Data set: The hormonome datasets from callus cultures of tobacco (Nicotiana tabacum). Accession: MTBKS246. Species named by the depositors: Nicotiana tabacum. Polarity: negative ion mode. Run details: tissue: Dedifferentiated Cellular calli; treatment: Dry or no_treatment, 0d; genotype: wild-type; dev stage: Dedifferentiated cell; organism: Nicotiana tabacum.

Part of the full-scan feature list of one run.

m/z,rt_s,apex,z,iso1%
214.003,880,2.2e3,-,-
214.063,880,1.7e3,-,-
214.072,880,1.0e3,-,-
214.145,882,2.8e5,-,-
209.031,883,1.6e3,-,-
214.088,884,7.6e3,-,-
209.082,885,2.3e4,-,-
214.109,888,3.9e3,-,-
214.081,888,8.1e2,-,-
209.014,890,1.4e3,-,-
214.150,892,3.6e3,-,-
214.088,892,6.0e2,-,-
209.066,894,9.9e3,-,-
209.101,895,1.5e4,-,-
209.031,899,1.3e3,-,-
208.985,899,1.8e3,-,-
214.039,903,1.3e3,-,-
214.063,904,2.1e3,-,-
208.985,904,1.6e3,-,-
209.100,904,7.7e2,-,-
209.057,905,2.0e3,-,-
209.082,906,3.4e4,-,-
209.014,908,9.6e2,-,-
209.101,909,8.0e2,-,-
214.117,910,5.7e4,-,-
209.102,912,9.3e2,-,-
214.149,912,1.3e6,-,-
209.119,915,8.3e4,-,-
209.031,918,1.0e3,-,-
209.155,920,2.3e3,-,-
214.146,920,4.5e3,-,-
214.003,923,1.7e3,-,-
214.072,923,9.4e2,-,-
209.013,923,1.7e3,-,-
209.030,925,1.1e3,-,-
214.087,926,2.1e4,-,-
214.150,926,4.4e4,-,-
214.139,928,8.3e2,-,-
214.072,929,8.3e2,-,-
209.093,929,6.9e3,-,-
